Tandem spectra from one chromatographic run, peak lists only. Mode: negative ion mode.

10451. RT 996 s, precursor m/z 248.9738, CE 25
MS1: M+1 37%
112.9850 → 51;
248.9741 → 100

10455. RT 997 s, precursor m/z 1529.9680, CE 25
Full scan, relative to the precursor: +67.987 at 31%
77.9719 → 20;
78.9581 → 25;
111.2311 → 21;
152.9956 → 39;
267.2335 → 67;
279.2348 → 79;
281.2505 → 100;
415.2284 → 24;
732.0737 → 21;
843.4630 → 26;
855.4606 → 31;
1175.9033 → 24;
1461.9581 → 64

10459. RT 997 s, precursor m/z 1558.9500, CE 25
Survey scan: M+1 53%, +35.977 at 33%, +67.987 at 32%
112.5543 → 90;
117.2370 → 74;
123.5867 → 78;
126.8870 → 72;
205.0448 → 89;
217.8423 → 86;
387.6401 → 87;
451.6543 → 100;
881.5218 → 100;
888.6559 → 84;
1393.0607 → 86

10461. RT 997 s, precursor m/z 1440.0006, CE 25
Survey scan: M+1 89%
78.9582 → 47;
96.9688 → 5;
152.9955 → 74;
253.2182 → 19;
267.2338 → 63;
279.2340 → 86;
281.2496 → 100;
295.2651 → 9;
389.2112 → 8;
403.2270 → 20;
415.2272 → 31;
417.2427 → 19;
421.2382 → 7;
433.2381 → 11;
435.2539 → 5;
683.4662 → 5;
685.4838 → 22;
697.4846 → 21;
699.4999 → 5;
1439.9982 → 18

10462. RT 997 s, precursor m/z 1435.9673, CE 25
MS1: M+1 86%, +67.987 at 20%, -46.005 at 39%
78.9584 → 13;
152.9956 → 36;
253.2184 → 70;
253.2471 → 5;
254.9454 → 4;
255.2346 → 6;
267.2341 → 52;
279.2346 → 15;
281.2499 → 100;
295.2659 → 5;
389.2125 → 11;
403.2278 → 12;
417.2419 → 17;
815.4354 → 6;
829.4412 → 17;
843.4698 → 17;
855.4567 → 4;
857.4898 → 5;
1435.9689 → 58

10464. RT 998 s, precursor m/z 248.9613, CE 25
112.9850 → 100

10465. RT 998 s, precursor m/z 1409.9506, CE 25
115.1124 → 20;
152.9952 → 48;
253.2169 → 100;
255.2340 → 52;
267.2342 → 45;
281.2495 → 89;
301.9464 → 77;
367.8521 → 22;
613.9734 → 25;
846.9261 → 28;
1409.9500 → 80

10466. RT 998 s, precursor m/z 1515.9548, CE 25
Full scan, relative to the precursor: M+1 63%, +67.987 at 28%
112.3048 → 27;
113.8646 → 25;
136.8828 → 26;
143.5177 → 30;
144.4959 → 24;
155.5724 → 25;
181.4699 → 30;
203.5705 → 26;
215.0698 → 51;
253.2194 → 67;
279.2340 → 97;
281.2497 → 100;
325.1578 → 26;
400.5816 → 32;
944.3378 → 36;
1447.9474 → 44

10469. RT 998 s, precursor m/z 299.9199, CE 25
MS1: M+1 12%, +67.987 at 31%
112.9847 → 40;
187.9418 → 100;
231.9324 → 34;
277.0443 → 18

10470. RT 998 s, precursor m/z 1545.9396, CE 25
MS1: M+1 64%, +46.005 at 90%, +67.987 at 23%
95.4944 → 89;
187.1931 → 76;
302.6181 → 78;
352.3427 → 73;
509.5042 → 100;
603.4918 → 82

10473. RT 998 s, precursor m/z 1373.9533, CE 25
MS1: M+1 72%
78.9581 → 35;
152.9954 → 64;
218.2666 → 8;
227.2014 → 18;
253.2178 → 100;
255.2339 → 48;
281.2501 → 56;
389.2115 → 30;
391.2276 → 9;
407.2221 → 13;
409.2353 → 9;
417.2450 → 12;
645.4501 → 15;
671.4687 → 21;
673.4816 → 9;
1373.9631 → 24

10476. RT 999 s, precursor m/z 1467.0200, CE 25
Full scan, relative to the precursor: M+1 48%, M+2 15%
78.9583 → 56;
96.9691 → 14;
152.9955 → 88;
253.2184 → 12;
267.2341 → 23;
279.2336 → 100;
280.2391 → 24;
281.2491 → 76;
282.2532 → 26;
295.2649 → 29;
296.2709 → 12;
305.2491 → 12;
321.8943 → 11;
415.2282 → 29;
417.2416 → 11;
433.2358 → 13;
434.2364 → 10;
509.4210 → 11;
697.4860 → 14;
698.4857 → 16;
712.5063 → 20

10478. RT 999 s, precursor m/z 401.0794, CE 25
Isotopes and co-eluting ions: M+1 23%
112.9852 → 35;
126.0019 → 16;
140.8557 → 16;
170.1250 → 19;
301.9489 → 69;
313.0992 → 62;
328.9365 → 20;
331.1110 → 100;
357.0893 → 77

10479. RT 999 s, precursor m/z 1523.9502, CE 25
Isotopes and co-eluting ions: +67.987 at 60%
79.6451 → 54;
83.1942 → 53;
109.2472 → 50;
183.5784 → 48;
217.2100 → 64;
219.5076 → 44;
273.6782 → 53;
281.2493 → 100;
332.1410 → 51;
476.2182 → 51;
570.8733 → 54;
582.0837 → 59;
1523.9663 → 69

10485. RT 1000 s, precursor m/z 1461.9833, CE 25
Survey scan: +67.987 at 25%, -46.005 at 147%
78.9584 → 8;
152.9955 → 40;
249.2856 → 6;
253.2174 → 12;
267.2335 → 54;
279.2340 → 63;
281.2501 → 100;
295.2672 → 6;
309.7865 → 6;
362.0723 → 6;
403.2280 → 13;
415.2279 → 13;
417.2431 → 10;
431.7156 → 5;
829.4594 → 6;
841.4308 → 6;
843.4612 → 21;
855.4663 → 18;
857.4843 → 6;
1461.9802 → 50

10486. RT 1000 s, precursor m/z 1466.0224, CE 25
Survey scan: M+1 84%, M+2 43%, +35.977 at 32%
78.9582 → 43;
113.9454 → 5;
152.9954 → 75;
227.2013 → 6;
253.2184 → 22;
255.2338 → 12;
267.2349 → 25;
279.2340 → 73;
281.2496 → 100;
282.2535 → 8;
295.2670 → 23;
301.8991 → 11;
305.2509 → 18;
389.2128 → 8;
403.2282 → 7;
415.2267 → 28;
417.2433 → 20;
433.2398 → 10;
660.8693 → 5;
697.4854 → 13;
711.5043 → 14;
872.3700 → 6;
1247.1410 → 6;
1397.9813 → 5;
1466.0050 → 21

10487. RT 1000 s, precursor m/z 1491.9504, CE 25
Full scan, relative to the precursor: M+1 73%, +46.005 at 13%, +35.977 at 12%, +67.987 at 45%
81.0065 → 15;
100.9065 → 13;
152.9956 → 37;
215.9801 → 15;
216.0008 → 15;
253.2186 → 64;
255.2335 → 64;
279.2330 → 16;
281.2500 → 100;
309.3754 → 13;
378.0464 → 17;
396.8262 → 15;
501.5578 → 16;
675.7335 → 15;
829.4386 → 20;
831.4655 → 29;
1227.9020 → 18;
1423.9564 → 68

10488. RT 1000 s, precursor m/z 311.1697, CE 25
146.9603 → 7;
174.9560 → 100;
223.0387 → 9;
241.0516 → 5;
267.0305 → 7;
311.1695 → 80

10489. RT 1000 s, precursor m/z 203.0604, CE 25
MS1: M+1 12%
99.9250 → 6;
114.9382 → 18;
115.9202 → 6;
118.9657 → 8;
156.9989 → 6;
158.9980 → 5;
160.8928 → 12;
161.0130 → 100;
203.0611 → 27

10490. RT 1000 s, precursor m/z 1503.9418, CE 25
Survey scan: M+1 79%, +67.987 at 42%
78.9583 → 33;
152.9956 → 49;
253.2166 → 22;
279.2327 → 16;
281.2498 → 100;
301.9016 → 23;
305.2482 → 24;
547.5029 → 16;
1082.6219 → 16

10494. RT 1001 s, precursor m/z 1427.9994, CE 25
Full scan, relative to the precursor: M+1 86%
78.9582 → 24;
152.9955 → 41;
253.2181 → 47;
281.2496 → 100;
389.2113 → 19;
407.2218 → 7;
417.2427 → 29;
435.2535 → 9;
671.4689 → 23;
699.4999 → 22;
1428.0007 → 29

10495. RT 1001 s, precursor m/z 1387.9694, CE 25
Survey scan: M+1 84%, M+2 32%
78.9581 → 58;
152.9955 → 100;
227.2026 → 10;
241.2178 → 41;
253.2184 → 79;
255.2337 → 65;
267.2346 → 52;
281.2498 → 73;
335.6706 → 10;
377.2117 → 11;
389.2114 → 36;
391.2281 → 21;
403.2249 → 20;
407.2238 → 16;
417.2430 → 20;
657.4567 → 16;
659.4737 → 17;
671.4751 → 19;
673.4835 → 13;
1257.6772 → 11;
1387.9625 → 25

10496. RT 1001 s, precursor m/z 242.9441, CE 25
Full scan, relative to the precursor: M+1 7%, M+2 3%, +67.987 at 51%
146.9609 → 26;
174.9560 → 100

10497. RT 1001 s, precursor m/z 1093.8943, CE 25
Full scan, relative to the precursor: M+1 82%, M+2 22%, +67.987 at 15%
78.9585 → 11;
168.0432 → 37;
192.0525 → 9;
253.2182 → 20;
255.2336 → 21;
281.2503 → 32;
300.3500 → 10;
680.1677 → 11;
751.6165 → 24;
777.6309 → 23;
779.6492 → 20;
1033.8716 → 100

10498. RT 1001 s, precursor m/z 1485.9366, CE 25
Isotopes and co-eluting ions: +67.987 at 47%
75.0868 → 51;
131.9082 → 65;
187.0741 → 58;
326.9392 → 75;
436.9935 → 100;
449.4503 → 61;
546.1473 → 58;
891.4156 → 91;
893.4266 → 88;
1485.9283 → 80

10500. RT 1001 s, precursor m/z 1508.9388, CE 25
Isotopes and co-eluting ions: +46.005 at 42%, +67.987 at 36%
76.5493 → 24;
152.9953 → 42;
163.5211 → 28;
166.8016 → 29;
170.1964 → 30;
253.2187 → 32;
281.2496 → 80;
301.9012 → 100;
990.3956 → 33;
1344.0835 → 36

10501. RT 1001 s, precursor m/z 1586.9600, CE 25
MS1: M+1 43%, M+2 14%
89.0416 → 43;
152.9949 → 51;
175.6647 → 49;
188.1529 → 40;
253.2178 → 71;
281.2507 → 100;
327.2987 → 51;
495.5495 → 47

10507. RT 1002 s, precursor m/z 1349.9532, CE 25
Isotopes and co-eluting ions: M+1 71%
78.9583 → 34;
152.9953 → 50;
227.2025 → 34;
234.8129 → 8;
255.2342 → 100;
281.2508 → 27;
363.1971 → 16;
391.2271 → 40;
409.2390 → 15;
417.2429 → 8;
561.4691 → 7;
619.4368 → 17;
673.4924 → 18;
1349.9678 → 13

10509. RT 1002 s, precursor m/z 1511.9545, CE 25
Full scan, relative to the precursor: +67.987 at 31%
100.6469 → 43;
121.5069 → 45;
167.5255 → 43;
215.7955 → 45;
281.2498 → 87;
293.1110 → 51;
344.9481 → 98;
436.9934 → 100;
786.3762 → 53;
891.4135 → 76;
899.7363 → 46;
919.4565 → 70;
1380.9633 → 52;
1384.3964 → 50;
1511.9476 → 62

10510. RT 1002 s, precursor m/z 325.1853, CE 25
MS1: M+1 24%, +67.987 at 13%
221.1539 → 3;
310.9165 → 4;
325.1850 → 100

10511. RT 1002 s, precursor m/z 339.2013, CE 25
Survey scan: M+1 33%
90.1074 → 5;
272.0158 → 5;
339.2007 → 100

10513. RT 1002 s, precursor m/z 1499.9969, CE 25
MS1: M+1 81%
131.9419 → 30;
143.8957 → 25;
281.2502 → 89;
301.9473 → 100;
696.1147 → 32;
1002.1008 → 29;
1428.0641 → 34

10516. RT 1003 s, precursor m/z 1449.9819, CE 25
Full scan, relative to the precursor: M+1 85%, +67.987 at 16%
78.9582 → 7;
152.9955 → 25;
253.2182 → 42;
254.9458 → 4;
255.2334 → 5;
279.2345 → 8;
281.2495 → 100;
389.2112 → 9;
417.2423 → 16;
829.4442 → 18;
857.4744 → 14;
1449.9821 → 42

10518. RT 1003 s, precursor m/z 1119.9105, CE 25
78.9584 → 29;
168.0424 → 52;
281.2487 → 100;
301.9509 → 93;
777.6273 → 77;
828.0759 → 42;
1059.8892 → 76

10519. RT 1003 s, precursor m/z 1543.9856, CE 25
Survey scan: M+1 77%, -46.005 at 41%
121.5342 → 48;
124.2328 → 45;
124.7250 → 51;
279.2340 → 61;
281.2487 → 95;
301.9483 → 100;
419.4205 → 66;
463.4557 → 52;
546.0100 → 60;
660.3767 → 65

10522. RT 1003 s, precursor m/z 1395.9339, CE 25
101.1280 → 87;
406.1335 → 89;
524.7898 → 92;
963.7544 → 100

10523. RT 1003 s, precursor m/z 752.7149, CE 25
76.4217 → 87;
79.8631 → 73;
84.8051 → 76;
98.7904 → 74;
99.4800 → 87;
103.5448 → 86;
204.7092 → 82;
400.2408 → 100;
594.4745 → 89

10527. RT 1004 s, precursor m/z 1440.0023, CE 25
78.9582 → 57;
96.9688 → 7;
152.9954 → 86;
253.2181 → 27;
255.2338 → 12;
267.2340 → 63;
279.2342 → 65;
279.2676 → 6;
281.2495 → 100;
295.2660 → 11;
389.2126 → 8;
403.2273 → 23;
415.2287 → 25;
417.2426 → 23;
419.4772 → 5;
421.2429 → 7;
433.2369 → 11;
435.2527 → 6;
683.4771 → 6;
685.4836 → 17;
697.4844 → 17;
699.5051 → 6;
855.8899 → 5;
926.1509 → 4;
1439.9875 → 18

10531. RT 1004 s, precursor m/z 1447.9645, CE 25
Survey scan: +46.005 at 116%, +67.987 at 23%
119.9315 → 23;
253.2199 → 51;
257.8341 → 26;
279.2347 → 35;
281.2508 → 100;
301.9469 → 89;
594.9910 → 26;
1138.7659 → 29;
1447.9630 → 49

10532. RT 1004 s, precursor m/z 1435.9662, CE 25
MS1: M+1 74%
120.9346 → 45;
220.1721 → 43;
253.2174 → 48;
281.2496 → 100;
301.9545 → 74;
367.7214 → 48;
402.4868 → 45;
531.9023 → 57;
575.0873 → 55;
909.1670 → 55

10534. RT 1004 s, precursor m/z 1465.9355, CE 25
78.9582 → 29;
83.0138 → 7;
88.1196 → 7;
152.9956 → 41;
221.0555 → 7;
237.8844 → 7;
248.8927 → 6;
253.2184 → 29;
255.2337 → 15;
267.2345 → 16;
279.2336 → 29;
281.2498 → 100;
301.9491 → 25;
305.2491 → 16;
417.2442 → 19;
642.9131 → 8;
685.4882 → 9;
697.4855 → 9;
937.8455 → 8;
1266.7444 → 8;
1397.9592 → 10

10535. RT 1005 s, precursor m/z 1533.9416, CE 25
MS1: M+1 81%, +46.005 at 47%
99.6498 → 47;
111.4640 → 45;
139.2051 → 48;
198.8464 → 47;
281.2491 → 100;
431.3100 → 47;
475.2294 → 47;
1435.5275 → 52

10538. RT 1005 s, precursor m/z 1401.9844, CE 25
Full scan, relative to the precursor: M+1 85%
78.9582 → 46;
96.9689 → 6;
152.9955 → 74;
227.2022 → 5;
253.2181 → 78;
255.2337 → 82;
281.2496 → 100;
389.2113 → 28;
391.2268 → 31;
407.2216 → 10;
409.2374 → 12;
417.2423 → 20;
435.2536 → 7;
645.4515 → 6;
671.4686 → 30;
673.4847 → 30;
699.4999 → 4;
1401.9830 → 21

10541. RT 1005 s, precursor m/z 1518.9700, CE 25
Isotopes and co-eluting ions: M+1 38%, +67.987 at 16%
91.0919 → 11;
148.9030 → 10;
152.9953 → 30;
179.1246 → 10;
192.5159 → 10;
253.2178 → 35;
255.2336 → 13;
255.7938 → 12;
263.1810 → 11;
265.3344 → 10;
279.2337 → 13;
281.2499 → 100;
282.2536 → 19;
288.7147 → 11;
417.2445 → 15;
676.7391 → 11;
693.2505 → 13;
1012.5303 → 11;
1450.9745 → 67

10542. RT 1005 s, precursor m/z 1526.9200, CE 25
76.2188 → 66;
76.8605 → 79;
142.4140 → 56;
217.8684 → 81;
240.3485 → 70;
281.2481 → 89;
393.4159 → 81;
397.6772 → 72;
428.4772 → 64;
459.9935 → 69;
595.0358 → 100;
1258.2147 → 70

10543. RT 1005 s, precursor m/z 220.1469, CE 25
75.7097 → 8;
75.9952 → 6;
88.1924 → 7;
146.6785 → 9;
165.3347 → 7;
179.5034 → 8;
214.1766 → 20;
220.1473 → 100

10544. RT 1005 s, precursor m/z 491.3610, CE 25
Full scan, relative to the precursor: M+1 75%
137.8760 → 93;
192.8781 → 92;
268.9023 → 74;
301.8965 → 100;
389.1022 → 74

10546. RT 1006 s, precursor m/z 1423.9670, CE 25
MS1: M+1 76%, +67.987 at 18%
78.9585 → 14;
134.9852 → 4;
152.9956 → 38;
253.2181 → 67;
254.9438 → 6;
255.2338 → 69;
279.2347 → 8;
281.2497 → 100;
389.2136 → 18;
391.2275 → 15;
417.2439 → 15;
803.4219 → 5;
829.4466 → 26;
831.4595 → 25;
1306.7249 → 4;
1423.9673 → 70

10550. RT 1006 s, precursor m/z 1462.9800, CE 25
160.1097 → 83;
168.0913 → 96;
216.7834 → 97;
247.9467 → 98;
279.2346 → 95;
839.1343 → 100;
1367.9016 → 100

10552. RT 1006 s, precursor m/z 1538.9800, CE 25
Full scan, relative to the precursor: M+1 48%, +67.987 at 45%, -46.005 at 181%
86.8816 → 44;
99.9332 → 40;
103.5729 → 43;
140.4158 → 44;
214.9036 → 100;
415.7550 → 46;
482.2914 → 54;
490.4047 → 44;
896.4182 → 44;
1011.1882 → 47;
1382.6259 → 52

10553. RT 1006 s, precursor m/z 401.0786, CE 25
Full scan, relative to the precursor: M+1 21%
111.0358 → 18;
164.8112 → 20;
224.1528 → 19;
304.8136 → 21;
313.1010 → 56;
331.1104 → 100;
349.3910 → 26;
357.0905 → 80;
358.7407 → 23

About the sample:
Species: Homo sapiens
Acquired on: ABI Sciex 6600 TripleTOF
Strain: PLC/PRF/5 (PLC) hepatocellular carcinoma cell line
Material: Cultured cells
Genotype: wild type
Sample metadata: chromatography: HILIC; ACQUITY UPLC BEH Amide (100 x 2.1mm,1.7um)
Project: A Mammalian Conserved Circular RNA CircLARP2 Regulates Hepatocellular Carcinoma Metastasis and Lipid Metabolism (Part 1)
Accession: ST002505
